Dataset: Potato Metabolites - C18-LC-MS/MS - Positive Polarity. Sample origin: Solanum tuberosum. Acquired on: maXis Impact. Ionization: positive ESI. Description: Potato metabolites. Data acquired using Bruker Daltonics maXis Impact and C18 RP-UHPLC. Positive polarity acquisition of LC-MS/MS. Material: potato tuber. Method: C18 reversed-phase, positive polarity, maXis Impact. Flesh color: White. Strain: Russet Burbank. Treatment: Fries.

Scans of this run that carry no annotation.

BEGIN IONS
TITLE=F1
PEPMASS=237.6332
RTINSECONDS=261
123.0440 100
148.1115 21
124.0513 18
222.0729 14
222.1136 13
165.0528 11
175.1251 9
98.0644 6
137.0578 6
159.0920 5
176.1265 5
136.0401 5
180.0910 5
161.0740 5
219.1479 5
135.0678 5
120.0788 4
133.0764 4
END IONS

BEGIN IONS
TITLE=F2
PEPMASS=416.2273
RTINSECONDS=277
202.1066 100
145.0495 41
216.1219 14
115.0384 14
416.2271 13
228.1236 8
123.1169 8
102.0902 8
203.1092 7
222.1131 7
414.2072 7
163.0859 6
287.1491 6
147.0423 6
101.0212 5
123.0461 5
85.0286 5
103.0411 5
END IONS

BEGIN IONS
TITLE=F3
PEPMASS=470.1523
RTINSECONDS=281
222.1116 100
130.0512 91
174.0969 84
165.0572 75
209.1012 73
123.0427 66
468.1279 65
120.0805 64
280.1419 64
289.1280 63
189.0890 62
467.1369 61
220.0945 60
455.2140 59
208.0568 59
236.0916 59
201.1026 57
251.1224 55
END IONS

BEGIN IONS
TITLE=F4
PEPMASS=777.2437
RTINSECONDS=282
519.1600 100
648.2018 68
777.2460 67
573.1646 46
355.0774 45
702.2044 43
373.0891 35
649.2030 31
130.0486 30
630.1908 27
199.0714 27
520.1610 26
317.0277 25
521.1470 22
759.2268 22
214.0002 20
577.2172 20
341.1211 19
END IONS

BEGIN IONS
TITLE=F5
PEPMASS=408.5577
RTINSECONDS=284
222.1126 100
123.0442 67
293.1830 45
165.0549 22
243.0666 21
285.0789 18
223.1130 16
163.0384 15
112.1123 13
135.0941 13
198.0914 12
292.1754 11
221.1007 11
384.1473 11
201.1068 10
224.1223 10
248.1452 10
204.1020 10
END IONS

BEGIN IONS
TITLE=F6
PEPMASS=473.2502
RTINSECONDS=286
222.1121 100
123.0438 29
165.0560 21
473.2503 20
293.1844 20
223.1169 17
283.0612 13
260.1130 13
204.0981 10
236.1301 9
464.7415 9
401.1949 8
137.0577 8
259.1066 8
201.0997 8
347.1749 8
431.1980 7
303.1483 7
END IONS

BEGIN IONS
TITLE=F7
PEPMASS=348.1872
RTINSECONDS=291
123.0445 100
222.1129 77
293.1859 22
165.0547 14
223.1158 8
124.0472 6
112.1123 5
137.0596 5
129.1384 3
294.1889 3
END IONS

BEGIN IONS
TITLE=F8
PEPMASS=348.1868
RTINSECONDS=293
123.0445 100
222.1126 82
293.1858 28
165.0545 14
223.1162 11
124.0465 9
112.1126 7
137.0591 6
294.1902 4
129.1378 4
221.1246 2
167.1112 2
119.0496 2
END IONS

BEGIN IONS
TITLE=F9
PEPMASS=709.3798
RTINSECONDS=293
709.3815 100
222.1118 59
488.2733 11
457.2326 11
293.1854 9
307.2039 6
223.1146 6
545.3318 5
308.2055 3
707.2983 3
489.2786 3
707.2808 3
529.3081 3
200.2220 3
364.1472 3
546.3271 3
165.0562 2
236.1276 2
END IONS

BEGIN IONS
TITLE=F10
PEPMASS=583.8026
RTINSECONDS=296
222.1117 100
583.8046 60
293.1852 24
236.1287 15
223.1152 15
165.0532 14
382.7116 14
123.0435 13
457.7299 12
383.2139 10
458.2306 9
347.1775 8
257.1443 7
347.6786 7
310.2120 6
501.7802 6
346.1669 6
112.1104 5
END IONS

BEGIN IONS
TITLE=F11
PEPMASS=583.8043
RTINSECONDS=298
222.1123 100
583.8052 50
293.1863 15
223.1159 14
165.0557 14
382.7138 10
458.2289 8
123.0433 8
347.1782 7
236.1277 7
221.1053 6
501.7819 6
457.7338 6
294.1882 5
383.2152 5
493.2727 5
472.2464 4
221.1259 4
END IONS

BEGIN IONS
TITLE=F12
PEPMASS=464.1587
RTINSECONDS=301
131.0488 100
222.1125 37
235.1326 37
321.1192 34
123.0414 32
158.0811 27
163.0754 26
446.1833 26
223.1066 24
120.0839 23
176.0753 22
147.0542 22
137.0668 21
313.1234 21
140.1095 21
131.0959 20
103.0546 20
166.0591 20
END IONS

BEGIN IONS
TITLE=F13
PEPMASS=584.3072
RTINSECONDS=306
222.1130 100
136.0755 35
227.1058 34
199.1060 32
185.1624 31
385.2568 31
177.0502 28
175.1171 23
259.0735 21
130.0878 21
201.1211 20
239.1128 19
356.1443 19
582.7935 19
584.2999 19
271.1083 18
579.4016 17
189.0986 17
END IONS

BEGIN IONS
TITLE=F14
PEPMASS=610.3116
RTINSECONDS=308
610.3113 100
358.1633 74
222.1119 46
359.1660 18
360.1713 10
608.2962 9
358.2143 9
209.0937 9
395.2076 8
137.0580 8
594.3021 8
372.1854 7
168.0997 7
128.0675 7
360.1228 7
266.1687 6
364.1458 6
424.1277 6
END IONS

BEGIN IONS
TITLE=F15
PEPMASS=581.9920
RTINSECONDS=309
129.1017 100
570.3237 65
185.1646 49
147.0775 39
326.1705 32
200.1391 31
130.0496 31
201.1221 30
226.1185 26
298.1407 25
358.1689 25
356.1878 23
571.3285 23
183.1458 22
341.1428 22
183.1133 21
440.2128 21
316.1497 19
END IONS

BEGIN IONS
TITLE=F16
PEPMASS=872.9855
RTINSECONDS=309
872.9861 100
129.1013 43
147.0770 19
246.1428 16
799.4493 16
185.1642 14
570.3245 13
766.4081 13
736.3971 12
358.1733 12
502.3021 11
750.4106 11
326.1678 10
456.2822 9
356.1879 9
374.2034 8
590.3307 8
228.1712 8
END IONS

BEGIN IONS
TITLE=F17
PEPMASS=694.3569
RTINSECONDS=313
694.3555 100
222.1123 84
293.1855 21
223.1160 12
493.2689 10
123.0426 9
612.3365 7
457.7312 7
493.7684 6
458.2297 6
294.1882 5
165.0548 5
221.1279 5
213.1242 4
236.1273 3
494.2690 3
612.8331 3
685.8480 3
END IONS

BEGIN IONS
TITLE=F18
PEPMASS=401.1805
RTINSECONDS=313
214.1198 100
401.1794 49
212.1033 46
273.1711 38
257.1297 37
283.1080 29
228.1046 24
300.1327 22
153.0664 21
160.0745 21
237.1076 21
266.1267 21
258.1107 19
239.1121 19
250.1185 18
172.0715 18
259.1162 18
198.0920 17
END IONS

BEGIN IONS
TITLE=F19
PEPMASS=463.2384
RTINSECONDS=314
222.1115 100
123.0440 53
293.1872 22
223.1166 16
248.0866 15
165.0545 15
124.0517 14
243.0669 14
108.0847 13
121.0612 12
129.1046 12
284.1169 12
178.1234 11
129.1380 11
176.1071 11
163.0388 10
274.1544 10
381.1743 10
END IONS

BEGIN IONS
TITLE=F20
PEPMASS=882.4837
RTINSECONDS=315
882.4838 100
183.1503 1
567.2881 1
325.1135 1
585.2793 1
454.2119 1
205.1786 1
880.3336 1
828.9315 1
851.2918 1
388.1961 1
865.4708 1
258.1239 1
762.3794 1
254.1303 1
781.4694 1
298.1128 1
806.3997 1
END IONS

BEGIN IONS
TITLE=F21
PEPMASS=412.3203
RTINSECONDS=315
412.3208 100
222.1088 8
123.0439 7
332.1422 6
280.1285 5
308.1173 4
217.1257 4
131.0868 4
252.1181 4
101.0807 4
137.1403 4
204.0971 4
255.1139 4
155.1398 4
162.1277 4
174.0825 4
283.1143 4
302.1356 3
END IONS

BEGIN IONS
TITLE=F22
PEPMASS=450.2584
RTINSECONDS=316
412.3198 100
413.3213 25
85.0308 12
129.0542 9
127.0408 7
410.1987 7
270.1030 6
414.3272 6
283.1469 5
318.1378 5
202.1193 5
130.0575 5
205.1074 5
153.0739 4
99.0440 4
411.6941 4
124.1134 4
311.1569 4
END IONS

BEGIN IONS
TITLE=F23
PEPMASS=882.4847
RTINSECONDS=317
882.4834 100
371.1597 5
475.7555 5
120.0863 4
208.1227 4
319.1220 4
880.3431 4
766.1048 4
157.0726 4
864.4480 4
880.4675 4
121.0207 4
267.1006 4
472.1952 4
641.3079 4
127.0861 4
417.2114 4
873.3644 4
END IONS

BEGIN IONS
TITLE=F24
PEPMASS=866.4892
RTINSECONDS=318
866.4888 100
110.0690 1
864.4777 1
159.0869 1
END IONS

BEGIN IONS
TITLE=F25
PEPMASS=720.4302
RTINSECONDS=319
720.4294 100
718.8028 12
222.1155 12
478.1875 11
576.1998 11
192.0671 11
676.3750 11
718.3703 11
149.1025 10
585.2125 10
467.2418 10
540.1495 10
174.0630 9
139.0538 9
607.2732 9
120.0846 9
167.0471 9
469.1236 9
END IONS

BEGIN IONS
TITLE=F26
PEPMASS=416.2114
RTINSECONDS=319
222.1121 100
137.0591 56
123.0435 45
293.1874 30
165.0574 23
223.1145 17
138.0610 16
119.0478 14
294.1882 14
304.1633 14
86.0953 13
96.0883 13
242.1176 13
183.0856 12
93.0718 11
414.3222 11
149.0573 11
197.1140 11
END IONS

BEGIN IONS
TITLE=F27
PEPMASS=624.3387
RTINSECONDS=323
622.0297 100
540.0043 15
477.9902 7
558.0178 6
475.9921 6
455.9867 5
393.9697 4
541.0103 3
415.9773 3
331.9570 2
413.9766 2
END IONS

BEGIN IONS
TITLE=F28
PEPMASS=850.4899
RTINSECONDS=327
850.4884 100
847.9319 4
136.0766 2
174.0812 2
833.3224 2
110.0742 2
306.1220 2
549.2333 2
304.1997 2
846.3714 2
169.0618 2
98.0683 2
175.1093 2
834.3253 2
217.1015 2
779.7656 2
537.2124 2
156.0816 2
END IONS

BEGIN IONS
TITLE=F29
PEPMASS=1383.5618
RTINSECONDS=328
1383.5612 100
435.1595 69
249.0963 63
221.1025 27
320.1329 21
436.1656 19
1377.9001 10
1377.5895 8
261.1213 7
1378.2087 7
532.2142 7
292.1377 7
435.2183 7
1359.2244 6
250.0993 6
645.2838 6
1358.2318 5
130.0634 5
END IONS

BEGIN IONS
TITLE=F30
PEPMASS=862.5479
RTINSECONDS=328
249.0970 100
221.1013 77
435.1601 71
159.0900 62
320.1333 33
120.0807 31
130.0632 30
110.0722 30
175.1052 24
235.1384 17
532.2132 16
250.0985 16
155.0790 15
170.0621 13
436.1603 13
176.0826 12
318.1455 12
222.1047 11
END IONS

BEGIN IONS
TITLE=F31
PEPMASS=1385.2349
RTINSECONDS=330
1383.2275 100
1383.5848 89
435.1627 73
1383.5531 54
249.1004 53
221.1021 51
1385.2458 33
320.1389 30
1325.5220 27
1382.8961 26
1343.9471 21
750.7502 20
352.1154 19
1326.5089 19
239.1270 18
269.9316 18
1133.0160 18
110.0717 18
END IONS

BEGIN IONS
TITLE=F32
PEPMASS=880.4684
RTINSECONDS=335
880.4705 100
878.4703 15
120.0806 13
175.1006 13
231.1131 11
213.0831 11
230.1107 10
110.0774 10
377.1621 10
373.1786 10
435.1620 10
249.1156 9
877.4764 9
127.0336 9
309.6703 9
853.1667 9
856.5619 9
202.0987 8
END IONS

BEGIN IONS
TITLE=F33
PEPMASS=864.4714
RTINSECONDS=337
864.4713 100
862.4598 5
860.4428 3
860.4789 3
861.4662 2
338.1260 2
111.0421 2
435.1819 1
204.0717 1
654.2499 1
200.7595 1
364.6781 1
565.2758 1
221.1003 1
807.9359 1
861.9818 1
241.1740 1
541.2733 1
END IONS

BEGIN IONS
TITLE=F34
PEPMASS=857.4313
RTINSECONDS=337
857.4306 100
222.1129 15
293.1855 12
384.1749 8
531.3141 5
455.2603 5
159.0905 5
155.0785 4
297.1841 4
249.1007 4
448.1824 3
177.1005 3
201.1259 3
223.1100 3
385.1818 3
276.1610 3
121.0841 3
130.0583 3
END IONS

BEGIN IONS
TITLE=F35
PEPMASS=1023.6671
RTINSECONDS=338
249.0977 100
221.1032 66
435.1614 63
1023.6676 53
320.1335 36
159.0907 29
436.1632 25
110.0714 23
120.0796 13
378.2040 13
130.0639 13
136.0731 13
250.0997 12
253.0921 11
118.0862 10
222.1040 10
233.1295 8
292.1400 8
END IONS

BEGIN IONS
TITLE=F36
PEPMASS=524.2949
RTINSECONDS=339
398.3423 100
399.3434 51
85.0313 15
127.0403 12
111.0425 11
145.0486 11
400.3627 10
130.0589 9
229.1030 8
291.1385 8
129.1475 8
147.0676 8
156.0724 7
161.0673 7
84.0426 7
129.0556 7
453.2715 7
505.3232 7
END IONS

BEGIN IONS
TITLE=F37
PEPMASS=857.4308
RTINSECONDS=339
857.4307 100
677.3548 48
695.3669 42
222.1121 41
293.1868 25
678.3491 19
514.2916 13
696.3713 10
110.0718 7
563.2119 7
513.3057 5
377.1555 5
129.0752 5
209.0999 5
457.2318 5
841.1578 5
384.1826 5
707.3604 4
END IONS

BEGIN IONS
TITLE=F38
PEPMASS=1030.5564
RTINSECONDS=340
1030.5541 100
221.0996 20
136.0733 15
1028.5542 14
986.1323 10
435.1517 10
882.3293 10
270.0853 10
125.0655 10
870.7430 10
179.0683 9
817.3336 9
436.1687 9
759.3883 9
120.0780 8
1026.0652 8
173.1301 8
323.1017 8
END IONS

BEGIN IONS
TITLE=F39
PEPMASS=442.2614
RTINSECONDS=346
398.3412 100
399.3446 31
400.3472 4
129.0545 3
85.0295 3
END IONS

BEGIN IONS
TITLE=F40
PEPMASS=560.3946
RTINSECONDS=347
560.3945 100
558.3782 11
END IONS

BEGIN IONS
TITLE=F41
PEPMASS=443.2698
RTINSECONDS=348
398.3417 100
399.3449 29
400.3474 5
129.0546 4
85.0300 3
END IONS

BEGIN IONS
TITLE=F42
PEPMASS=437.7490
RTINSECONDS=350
398.3417 100
399.3463 46
129.0555 16
85.0303 16
400.3499 12
98.0974 12
111.0442 11
437.7501 11
147.0673 9
153.0523 7
399.4494 6
399.0418 6
143.0944 6
130.0593 6
136.0748 5
257.1186 5
178.0837 5
200.0418 5
END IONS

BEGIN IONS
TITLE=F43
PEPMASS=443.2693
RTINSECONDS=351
398.3413 100
399.3437 43
400.3543 9
85.0299 8
129.0534 6
396.3257 5
135.0962 4
392.1902 4
137.0618 4
220.1289 4
98.0973 4
162.1364 4
366.3277 4
198.0909 3
275.1012 3
326.6783 3
97.0284 3
174.1991 3
END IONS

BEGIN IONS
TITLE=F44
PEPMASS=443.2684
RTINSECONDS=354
398.3404 100
399.3446 15
85.0302 14
400.3510 11
129.0503 9
164.0740 9
85.0463 7
283.1300 7
215.1016 6
97.0312 6
396.3232 6
226.1463 6
397.3458 6
164.9334 6
300.1709 6
340.2096 5
424.7460 5
139.0466 5
END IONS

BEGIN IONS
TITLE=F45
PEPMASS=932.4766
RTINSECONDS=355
932.4741 100
892.4980 24
129.0987 23
159.0900 20
230.1219 17
317.0639 12
915.4828 10
98.9865 9
101.1075 9
181.0935 9
706.4540 9
610.4565 8
841.2211 8
914.4749 8
279.2358 8
425.1190 8
544.0941 8
589.3362 8
END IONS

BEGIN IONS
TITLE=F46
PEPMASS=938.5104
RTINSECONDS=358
938.5099 100
894.5160 7
895.5215 4
189.0733 2
896.5252 1
734.4484 1
380.3312 1
936.4978 1
335.1299 1
398.3391 1
399.3435 1
735.4460 1
129.0535 1
END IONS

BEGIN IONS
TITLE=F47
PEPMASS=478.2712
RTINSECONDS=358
398.3412 100
399.3434 25
129.0540 14
85.0276 13
111.0438 10
98.0946 9
255.0493 7
400.3517 7
217.1310 6
147.0643 6
129.1026 6
189.0811 6
380.3253 5
223.1037 5
85.0481 5
137.0608 5
120.0805 4
158.0658 4
END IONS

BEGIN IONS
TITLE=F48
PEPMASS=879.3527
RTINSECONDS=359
277.1266 100
155.0827 93
129.1011 84
186.1164 77
299.1993 77
222.1188 76
329.1410 76
120.0791 71
121.0862 70
145.0465 70
396.1892 70
247.1399 69
565.2594 69
643.3072 67
132.0788 66
843.0038 65
178.0862 64
457.2592 64
END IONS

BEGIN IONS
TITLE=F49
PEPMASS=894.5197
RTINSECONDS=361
894.5200 100
892.5038 1
132.1086 1
746.3823 1
880.3806 1
END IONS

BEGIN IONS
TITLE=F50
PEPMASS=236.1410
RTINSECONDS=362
142.1227 100
136.0525 32
138.0497 29
143.1243 17
136.0803 17
124.1135 14
87.0637 13
99.1073 12
149.1097 11
122.9775 9
92.9681 9
133.9778 8
145.0730 8
148.0772 8
155.0631 8
191.0972 8
85.0647 7
148.1014 7
END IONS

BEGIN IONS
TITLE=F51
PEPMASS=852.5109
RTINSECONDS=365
852.5115 100
850.4951 15
435.1439 12
185.1665 12
136.0757 11
846.1885 11
87.0994 9
717.8163 9
120.0834 9
86.0984 8
743.0724 8
213.1593 8
744.3898 8
228.1092 8
137.0795 8
543.2414 8
786.3439 7
838.5134 7
END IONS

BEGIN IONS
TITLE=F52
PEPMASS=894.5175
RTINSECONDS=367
894.5182 100
217.1338 9
136.0770 9
199.1501 8
172.0679 8
120.0822 7
218.1509 7
116.0726 7
880.0316 7
85.0304 6
384.3271 6
101.0699 6
623.6634 6
889.9096 6
233.1334 6
131.0866 6
124.0890 6
785.7544 6
END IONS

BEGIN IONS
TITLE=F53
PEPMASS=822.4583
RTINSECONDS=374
229.1182 100
455.2536 72
357.1745 70
584.3353 68
120.0809 60
375.1862 59
276.1341 56
405.1744 49
822.4571 48
326.1717 45
522.2527 43
455.7578 42
504.7899 40
763.4046 39
129.1020 39
183.1136 37
358.1701 36
212.1000 34
END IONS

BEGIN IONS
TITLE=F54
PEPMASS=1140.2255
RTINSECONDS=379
116.0702 100
217.1344 46
187.1447 38
136.0754 29
263.1390 22
120.0802 20
1136.2224 20
360.1918 20
1135.7212 18
116.0908 17
1126.7373 17
245.1267 16
1136.4731 16
1099.1787 15
272.1544 14
1122.7152 14
96.0492 14
332.1620 14
END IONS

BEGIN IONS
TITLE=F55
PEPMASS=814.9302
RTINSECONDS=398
229.1183 100
120.0798 93
276.1331 73
357.1773 54
326.1731 52
258.1082 51
375.1868 50
570.2861 49
213.1590 47
185.1634 42
405.1772 40
327.1992 38
244.0928 37
425.2377 35
358.1397 34
165.1015 33
538.3233 33
183.1121 27
END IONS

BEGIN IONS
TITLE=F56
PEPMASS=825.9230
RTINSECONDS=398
229.1173 100
120.0801 94
185.1638 81
244.0916 56
276.1368 53
327.2045 52
357.1787 50
213.1578 47
247.1259 45
326.1695 41
245.0934 36
358.1330 35
241.0808 34
86.0966 30
277.1328 30
425.2422 29
522.2564 29
118.0840 29
END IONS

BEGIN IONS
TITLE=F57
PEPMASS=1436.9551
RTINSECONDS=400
1436.9656 100
229.1540 45
1398.9568 39
116.0706 31
1432.6239 26
1399.6935 25
1398.6221 25
1398.2916 23
1058.2555 22
1399.2668 22
1326.9163 22
171.1103 21
1418.2438 18
1431.2714 17
314.1995 17
1433.9543 16
1421.7936 16
1425.2794 16
END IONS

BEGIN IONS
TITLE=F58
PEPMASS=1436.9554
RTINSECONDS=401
1436.9612 100
116.0688 90
1398.6375 62
229.1565 60
1398.9875 42
1399.3276 33
120.0783 29
1432.0439 27
1389.5825 26
1399.5790 25
1351.6738 24
84.0481 24
1416.9709 24
1430.9182 23
1431.1182 23
187.1451 22
197.1317 21
459.1920 20
END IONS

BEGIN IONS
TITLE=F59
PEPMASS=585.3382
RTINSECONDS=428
216.1230 100
159.0657 31
585.3400 25
371.2164 22
102.0905 18
202.1105 14
124.1215 13
114.0543 11
254.9678 10
115.0346 10
346.1511 10
208.9984 9
558.0209 9
295.9728 9
99.0479 9
381.0214 8
552.0309 8
119.0514 8
END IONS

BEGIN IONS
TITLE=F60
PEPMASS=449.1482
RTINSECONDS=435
337.0229 100
393.0832 34
338.0287 18
394.0884 16
239.0404 13
254.9835 13
163.0152 10
175.0152 10
151.0178 9
83.0492 9
100.9307 9
183.1580 9
227.0460 7
159.0767 7
260.9977 6
339.0309 6
192.9762 6
219.1447 6
END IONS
